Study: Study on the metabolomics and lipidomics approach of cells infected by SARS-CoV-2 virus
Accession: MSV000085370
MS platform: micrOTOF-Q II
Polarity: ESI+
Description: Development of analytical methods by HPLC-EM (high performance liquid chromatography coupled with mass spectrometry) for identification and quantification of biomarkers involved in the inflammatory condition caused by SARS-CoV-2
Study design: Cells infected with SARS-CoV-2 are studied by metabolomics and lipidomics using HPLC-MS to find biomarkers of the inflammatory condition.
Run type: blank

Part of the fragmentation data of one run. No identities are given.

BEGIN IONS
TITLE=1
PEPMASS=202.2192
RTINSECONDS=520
100.1093 85
112.0613 13
112.9551 3
142.1551 100
143.1654 20
144.9026 3
END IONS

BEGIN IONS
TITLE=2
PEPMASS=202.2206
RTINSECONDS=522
97.9294 3
100.1077 60
138.1637 2
142.0899 9
142.1575 100
143.1583 12
144.1592 4
146.1727 6
155.9724 10
180.9733 3
END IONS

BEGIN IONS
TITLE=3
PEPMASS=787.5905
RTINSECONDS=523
184.0683 10
187.0953 3
341.3375 6
342.9652 8
404.9460 5
425.3004 6
445.9717 4
461.1908 3
478.3084 4
503.3083 5
503.4867 7
505.3392 9
648.5232 4
649.4943 10
649.7204 6
650.6204 8
652.3469 6
657.3907 8
716.0002 4
719.4313 4
725.4775 4
729.5186 5
734.5762 4
744.5173 5
753.9983 5
755.4190 9
758.5264 6
760.5813 6
770.4212 5
772.5142 8
775.1885 3
780.5190 12
780.6754 3
781.5123 6
783.3527 5
787.5938 100
END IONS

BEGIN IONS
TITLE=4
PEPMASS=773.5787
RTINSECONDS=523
125.0085 11
133.0767 13
184.0546 23
293.2902 10
355.2083 10
385.2531 15
388.2444 19
392.3889 10
414.0905 12
460.1786 12
493.2485 10
518.2393 11
530.0259 13
537.2581 10
550.4627 19
563.8118 8
574.2520 5
615.5128 10
627.5283 8
631.5317 16
663.4699 9
714.4510 14
758.6319 21
768.0440 3
769.2112 5
769.3924 10
771.9148 4
773.5825 100
END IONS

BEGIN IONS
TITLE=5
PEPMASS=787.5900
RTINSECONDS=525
91.0465 7
95.0790 8
105.0625 7
120.9638 6
124.9925 2
166.9202 5
310.0388 8
436.8817 3
445.2735 5
478.3373 8
502.3493 11
529.3612 5
531.3418 6
531.4687 5
545.3124 6
555.0728 6
558.2042 3
560.2610 4
562.8868 7
573.8052 2
577.5629 3
578.5532 4
584.0695 5
603.5587 5
649.4989 23
650.5650 5
652.6723 2
729.6542 4
754.5422 5
772.2965 4
772.5955 5
776.8338 2
780.5689 4
781.5889 3
782.3041 6
787.5873 100
END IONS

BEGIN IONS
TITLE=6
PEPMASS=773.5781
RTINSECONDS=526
91.0772 4
98.9871 8
125.0292 7
127.9532 7
140.9555 3
184.0752 14
315.2431 4
317.9345 5
376.2786 6
385.2738 14
390.2689 7
478.3613 7
481.8389 3
489.2381 6
502.1941 1
525.7283 5
587.1013 7
599.2913 2
601.4752 4
633.4890 8
636.5327 6
683.3164 2
687.7673 1
713.4100 3
735.7185 5
740.3385 5
756.6201 4
758.5213 11
762.6025 10
765.4545 7
769.0911 4
770.0382 5
771.2551 8
771.8738 4
773.5770 100
END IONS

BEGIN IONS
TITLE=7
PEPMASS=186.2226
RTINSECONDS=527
128.1404 22
130.0336 5
130.0827 5
130.1592 100
131.1566 21
186.2262 14
END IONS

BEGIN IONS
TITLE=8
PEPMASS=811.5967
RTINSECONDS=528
85.9330 7
86.0455 6
159.1237 11
185.0606 11
261.8136 3
272.2195 10
281.1042 10
296.9340 8
375.9902 13
383.2389 5
424.3093 4
471.4354 5
478.3608 16
496.2421 9
521.3649 8
525.7118 3
527.3217 8
528.2419 11
528.4119 12
552.4913 6
572.2375 7
575.9048 6
598.7344 3
602.5020 2
603.9879 10
608.2315 3
634.6248 6
661.7667 9
662.5133 7
671.5267 8
712.4033 8
713.4440 2
760.5971 12
780.5367 4
804.5335 5
811.5901 100
END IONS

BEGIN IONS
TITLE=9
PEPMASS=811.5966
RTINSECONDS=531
333.0662 5
375.0750 3
445.2879 8
449.1602 7
453.2210 7
457.0668 4
490.2203 8
497.2036 5
505.3649 6
524.2198 7
526.4051 8
597.3061 6
632.5931 3
636.6004 2
737.4550 5
756.4070 4
757.5595 4
757.9388 4
758.5284 6
769.4209 2
773.5270 6
778.5565 2
795.6581 6
806.6538 2
807.0040 1
807.1795 2
808.3542 2
808.5226 3
811.5928 100
END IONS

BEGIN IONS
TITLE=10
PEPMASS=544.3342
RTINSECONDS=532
97.0568 20
98.9778 15
124.9997 100
146.9862 17
150.9960 6
184.0699 35
198.0928 7
272.0360 6
297.2035 10
325.1505 9
338.1603 3
339.2846 16
364.2219 20
380.1807 15
407.3208 15
414.2762 12
415.3115 15
416.7204 7
450.3214 3
470.1916 9
471.3220 7
483.2477 20
484.9449 6
509.2090 8
509.4363 4
524.1562 10
526.3096 15
527.4384 14
538.2006 14
541.3552 4
542.1570 8
542.3063 9
544.3287 82
END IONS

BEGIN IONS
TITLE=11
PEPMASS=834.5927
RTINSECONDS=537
95.0856 22
98.9813 13
106.0587 19
125.0432 20
184.0756 14
389.2292 9
441.9952 11
451.9759 7
453.3439 6
459.2557 19
478.3632 10
486.8871 7
490.4341 21
493.4700 9
500.3408 21
502.2959 12
510.6971 10
512.5198 12
544.2940 7
575.3123 7
575.5121 64
575.9207 6
576.4976 43
576.6674 9
594.3865 11
682.7607 6
696.4797 7
699.5037 13
721.3483 22
776.0930 7
786.9778 7
825.4308 18
825.6083 12
830.1996 8
831.3595 9
834.5854 100
END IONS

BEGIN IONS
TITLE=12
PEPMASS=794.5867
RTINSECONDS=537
86.0850 30
91.0488 41
95.0825 26
96.0817 29
104.1033 64
124.9948 73
184.0711 42
339.0782 30
410.6725 22
420.0352 43
446.2980 35
492.7744 27
503.3090 38
505.3473 30
516.6686 22
523.4551 25
535.5166 25
555.4184 23
556.8661 22
615.1972 36
653.5453 73
654.5583 59
655.5455 90
715.3586 29
725.3881 53
737.4641 30
737.7939 27
738.4503 41
758.5875 41
758.8633 25
780.5163 100
780.7414 26
782.5988 31
783.5695 44
787.5857 27
792.1907 30
END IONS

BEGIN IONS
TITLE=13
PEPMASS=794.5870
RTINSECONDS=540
94.9831 3
98.0572 5
98.9660 7
104.0923 5
105.0796 6
109.0965 7
124.9945 12
146.9678 4
147.1066 6
184.0590 4
258.0033 3
383.9529 5
536.4846 5
575.5224 5
577.5020 6
589.9703 3
651.5540 8
653.5508 16
654.5604 9
655.5447 5
664.3533 4
669.8240 4
735.5592 4
737.4877 6
738.4673 8
760.5661 5
761.5676 5
767.6386 3
780.5395 3
781.5863 3
782.5381 12
784.5591 4
785.5994 7
791.0800 3
791.9475 5
794.5888 100
END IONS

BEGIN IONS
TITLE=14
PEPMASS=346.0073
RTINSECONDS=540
96.9576 17
97.0679 23
99.0980 19
100.9763 6
111.1226 22
112.1062 62
113.1002 17
130.9572 21
145.9822 24
258.9629 11
269.0335 21
287.2680 15
299.0592 23
300.8190 7
301.2385 6
302.0118 100
303.2697 13
303.7326 10
311.2784 17
313.2067 7
344.2740 17
346.0088 24
END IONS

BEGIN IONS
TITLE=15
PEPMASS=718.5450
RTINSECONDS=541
104.1145 7
109.1016 7
125.0038 8
125.0946 7
125.9930 7
266.2805 5
292.1003 6
313.2745 7
342.3141 7
387.2785 7
439.3379 5
454.2811 5
471.3345 5
522.3395 5
536.6780 8
544.4229 5
575.4942 22
575.7032 5
576.4909 21
577.5248 100
578.5143 52
579.5341 7
595.3600 7
605.1243 6
608.3873 6
646.2256 6
653.0296 7
656.3427 6
673.3994 5
697.5463 6
699.5411 8
704.5894 5
714.5278 5
715.5359 10
716.4858 52
716.7382 5
END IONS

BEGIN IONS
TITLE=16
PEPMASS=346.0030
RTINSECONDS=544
97.0695 9
99.0750 38
100.8999 8
103.0415 37
112.0987 91
112.9872 18
116.9998 37
142.9942 24
214.0710 5
257.8526 14
258.0207 27
260.2982 23
298.1231 8
298.3684 14
302.0179 100
305.8907 7
308.2529 23
311.7705 9
312.1351 20
328.2327 27
345.9997 24
END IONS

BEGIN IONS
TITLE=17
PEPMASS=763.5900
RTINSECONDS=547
98.9768 3
104.1038 2
105.1074 1
124.9965 11
184.0737 12
185.0781 1
623.4974 1
625.5179 2
627.5311 3
759.5579 2
760.5790 84
761.1902 1
761.5845 100
763.5911 4
END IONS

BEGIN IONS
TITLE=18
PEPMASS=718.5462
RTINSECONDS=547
96.0844 7
97.0918 7
98.0664 5
107.0820 5
109.0943 10
123.1107 5
184.0746 16
217.2174 4
308.2876 5
309.3129 5
418.2580 5
440.3499 4
454.2939 7
466.2404 5
468.3062 4
482.7769 5
492.3098 4
493.3189 4
504.2401 4
507.4449 5
555.2612 4
574.5071 5
575.4971 30
576.5179 4
577.5202 100
578.5265 28
579.5136 11
605.4010 5
643.3198 4
655.4418 5
658.3780 4
671.9904 4
694.7864 6
715.4886 23
716.0597 5
716.4847 48
END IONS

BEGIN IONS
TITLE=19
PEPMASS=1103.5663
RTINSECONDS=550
104.0994 22
146.9796 12
184.0692 24
280.2781 12
335.1335 11
467.0421 18
478.3329 12
527.0646 14
529.0611 59
541.1897 11
543.9041 12
551.0461 11
576.5090 11
597.5001 18
603.5206 14
616.3373 11
623.4073 10
666.4917 10
673.4378 13
691.3438 11
721.4766 11
722.4855 11
758.5667 100
759.5703 34
760.5727 61
761.5994 14
773.4906 13
780.5448 34
781.5471 22
782.5837 15
788.4959 11
808.5806 15
810.5307 11
1040.8635 14
1101.7034 10
1103.5690 39
END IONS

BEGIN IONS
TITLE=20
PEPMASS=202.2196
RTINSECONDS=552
85.9376 10
100.1066 74
113.9598 9
128.1269 9
142.1563 100
END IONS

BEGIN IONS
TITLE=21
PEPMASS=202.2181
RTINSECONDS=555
100.1090 97
101.0204 3
102.0877 12
133.9737 13
142.0060 3
142.1603 100
143.1696 14
END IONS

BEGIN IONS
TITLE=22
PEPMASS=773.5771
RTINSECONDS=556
125.0034 8
385.2638 13
386.0447 4
392.2617 5
419.2736 3
424.2381 4
470.5686 3
477.8612 2
479.3279 5
520.4002 4
551.1458 3
562.5648 2
572.3408 3
631.5746 2
633.5731 4
634.5331 4
635.5270 3
656.0722 7
670.4094 3
672.3948 4
684.9976 3
716.4523 3
721.4642 3
741.6494 3
756.5294 5
757.3785 5
759.5461 2
762.6301 3
769.7607 3
770.0209 2
770.3438 2
772.0103 3
773.5818 100
END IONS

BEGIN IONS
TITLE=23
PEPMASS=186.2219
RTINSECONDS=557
130.1576 100
131.0209 13
164.0048 15
END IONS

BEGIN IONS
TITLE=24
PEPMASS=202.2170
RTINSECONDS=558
97.0312 8
98.0901 10
100.0019 4
100.1051 43
102.0888 9
132.1588 2
142.0014 5
142.1568 100
143.1524 9
202.2203 8
END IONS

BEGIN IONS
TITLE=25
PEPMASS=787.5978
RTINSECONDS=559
120.9635 4
121.1008 3
125.0192 6
127.0104 7
184.0686 5
307.2697 5
333.2908 3
349.9644 2
444.3935 3
478.3183 7
502.4110 3
503.3245 7
504.3434 5
525.4215 3
618.6361 2
624.5206 3
647.0305 3
649.5123 3
649.7095 3
662.4240 3
693.6483 2
733.9850 2
738.4207 4
742.5601 3
747.4951 5
756.5709 8
758.5731 8
772.5682 5
772.7106 5
773.1158 2
773.5903 5
781.7141 2
782.5615 5
783.6344 2
784.5747 3
787.5992 100
END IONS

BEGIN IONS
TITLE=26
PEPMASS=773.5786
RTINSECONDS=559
103.0499 11
109.1287 10
119.0833 11
124.9988 14
185.0838 7
299.2495 8
337.2709 13
339.9474 11
385.2691 9
386.2746 7
412.2085 9
415.1779 7
443.5124 3
462.3183 7
473.2236 6
485.2553 10
502.2978 3
503.1009 8
510.3526 5
563.2238 3
635.5250 6
674.3387 6
690.0754 6
721.1281 4
750.4960 7
756.5479 9
757.3978 5
758.6018 4
762.7409 6
762.9992 8
769.2732 5
770.0383 3
771.8430 3
773.5886 100
END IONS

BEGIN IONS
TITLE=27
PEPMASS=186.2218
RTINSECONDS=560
95.0897 7
128.1467 11
130.0630 3
130.1506 100
END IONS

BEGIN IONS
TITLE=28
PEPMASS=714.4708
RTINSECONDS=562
98.9775 4
104.1047 6
109.1019 5
115.0324 4
184.0663 9
186.0788 3
308.2864 4
452.7928 3
453.3531 4
455.3425 5
478.3122 4
490.3578 3
497.3961 4
534.6040 3
572.4987 4
574.4955 4
575.4918 41
576.4941 12
576.7255 4
577.2482 3
577.5154 31
578.1498 3
578.5497 3
591.3348 4
602.3388 3
620.3686 4
621.5953 3
650.4839 5
653.3309 5
672.4326 3
673.5385 4
674.3101 4
682.3829 4
697.5654 4
712.4492 16
714.4686 100
END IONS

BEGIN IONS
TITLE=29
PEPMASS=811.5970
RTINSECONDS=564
104.0997 2
125.0008 7
184.0753 7
185.0756 1
185.9787 2
264.2622 3
330.0186 2
342.3225 3
367.2864 3
389.2992 6
443.2388 5
469.5132 5
479.3557 5
483.3378 5
515.4697 3
535.3904 4
541.4336 3
630.4794 2
717.0292 3
729.5472 5
758.5398 2
765.0029 5
767.7859 1
778.5355 3
786.2542 4
797.5161 2
798.5231 3
807.3156 2
807.4294 2
809.1455 2
809.3373 2
811.6051 100
END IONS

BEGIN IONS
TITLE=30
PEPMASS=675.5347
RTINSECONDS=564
93.0632 3
98.9795 13
109.0923 4
124.9980 18
184.0741 19
185.0694 2
301.2116 2
440.2045 2
449.9989 4
464.3189 3
472.3504 3
485.2496 4
527.7632 6
535.4366 9
541.9188 4
598.3054 3
603.9655 2
604.3935 3
614.0184 2
614.3543 4
619.3270 4
656.3547 3
656.9908 3
658.2307 2
658.4653 9
659.5126 3
671.7669 4
671.8914 2
672.4141 4
673.4309 3
673.7723 2
673.9679 3
675.5316 100
END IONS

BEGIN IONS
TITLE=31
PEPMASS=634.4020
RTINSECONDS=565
98.1320 3
98.9748 8
104.1405 8
184.0809 7
287.9142 2
296.6739 5
327.0186 6
341.2430 5
355.2373 7
442.3253 2
463.3242 6
470.3300 5
478.3336 3
493.4037 3
494.1248 2
494.3753 4
495.4204 14
496.5899 10
560.8845 2
564.1254 3
573.2381 4
595.3215 2
599.4670 8
601.1189 4
604.4077 4
618.4006 3
619.3830 6
629.7026 5
630.9658 2
631.7875 2
632.3613 3
634.4097 100
END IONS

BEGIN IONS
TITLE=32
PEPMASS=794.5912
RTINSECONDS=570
91.0375 4
104.1028 5
184.0849 12
264.2681 4
292.2906 3
367.1422 5
493.3478 4
499.3432 4
502.3290 3
506.3257 4
512.2017 3
527.3153 3
537.4977 2
545.0587 4
575.5267 3
597.4906 2
652.5313 2
653.5428 20
654.5528 19
654.7294 3
655.5164 2
722.4949 3
737.4511 2
738.4772 4
739.4661 3
758.3942 3
758.5782 2
760.6107 4
761.5933 3
762.4636 4
780.5399 12
782.5394 4
783.6173 4
784.6294 3
790.2507 2
794.5953 100
END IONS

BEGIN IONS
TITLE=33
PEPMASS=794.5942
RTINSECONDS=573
91.0508 5
95.0809 3
98.9827 6
104.1078 6
124.9959 12
143.0827 5
184.0868 6
356.2994 3
387.2735 3
425.3154 4
426.2731 3
502.3673 2
603.5602 3
652.4753 3
652.6468 2
653.5671 4
654.5396 16
655.5362 3
656.5691 3
665.9258 3
699.5704 5
737.4802 6
738.4605 2
739.4657 3
740.3923 3
743.4061 4
752.4875 3
758.5844 7
759.5860 3
762.5691 3
780.5472 2
780.8351 2
783.5494 6
790.9141 2
791.2438 3
794.6034 100
END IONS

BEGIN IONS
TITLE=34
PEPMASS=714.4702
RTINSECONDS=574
98.9898 3
107.0779 4
109.0914 3
124.9957 6
185.0820 3
281.2704 4
306.2852 2
333.1103 3
336.9334 2
343.7275 2
344.2196 2
349.1755 2
369.2611 3
439.3508 3
441.3521 2
454.2834 3
498.1752 3
506.3356 4
523.1697 3
547.2233 2
571.4515 4
573.5026 4
575.3300 2
575.5008 39
576.2852 2
576.5096 26
576.8712 2
577.5229 26
653.3934 3
654.3804 4
654.5565 2
696.3493 6
697.5825 3
699.5487 4
712.4452 15
714.4640 100
END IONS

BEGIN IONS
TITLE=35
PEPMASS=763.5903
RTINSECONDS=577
104.1058 2
124.9987 14
184.0727 11
623.5096 1
625.5164 3
627.5317 6
759.5780 2
760.5793 100
761.5842 96
763.5800 6
END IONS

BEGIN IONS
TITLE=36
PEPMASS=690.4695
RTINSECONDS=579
86.0924 3
98.9746 1
104.1030 6
124.9957 18
184.0744 5
496.3368 1
519.3887 1
528.2236 1
535.4019 1
540.3467 1
549.4815 1
561.8797 1
573.0037 1
619.3010 1
640.2944 1
644.1314 1
647.4346 1
669.4020 1
671.5364 2
673.4137 1
686.6038 1
686.8381 1
687.1614 1
687.4078 1
688.0415 1
688.4448 3
688.8715 1
690.4700 100
END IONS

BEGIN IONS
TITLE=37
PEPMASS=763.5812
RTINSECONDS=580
98.9789 2
104.1016 2
124.9971 13
184.0750 9
625.5228 1
627.5323 4
759.5723 2
760.5801 89
761.2225 1
761.5847 100
763.5895 5
END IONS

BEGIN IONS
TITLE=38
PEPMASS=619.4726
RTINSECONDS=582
95.0394 10
104.1054 13
124.9946 43
183.9409 2
184.0948 12
335.2538 6
342.2852 5
382.2181 7
479.1293 2
479.3709 30
480.3783 16
511.1786 7
557.2463 7
599.5209 4
601.4578 11
602.3607 7
603.5673 4
603.7203 5
613.1631 6
617.0529 1
617.3464 3
619.4803 100
END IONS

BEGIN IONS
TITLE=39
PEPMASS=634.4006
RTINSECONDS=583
98.9705 4
104.1004 5
117.1048 4
124.9941 4
314.0755 1
363.3092 3
440.1954 1
492.5325 3
495.4039 15
495.8282 1
496.4263 3
503.5487 1
550.3493 3
583.3828 3
585.3395 1
601.3377 5
618.4213 4
630.8557 1
631.0282 2
631.1863 1
631.7563 2
634.3981 100
END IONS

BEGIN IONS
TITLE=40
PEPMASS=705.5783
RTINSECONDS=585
61.0672 3
86.0950 9
98.9812 5
104.1041 3
124.9985 23
184.0685 8
280.9198 4
329.1269 3
339.3136 5
365.2891 3
451.2879 2
478.3260 5
495.4317 3
503.4801 4
561.5178 6
562.5323 2
583.3163 3
611.4424 3
619.4559 4
643.3799 3
647.3077 3
648.3563 3
650.4327 3
652.4493 3
666.2332 2
670.8343 5
672.4051 2
687.5812 4
689.4346 3
689.5558 2
690.5298 3
702.4648 27
702.7860 3
703.5556 36
703.9459 2
705.5778 100
END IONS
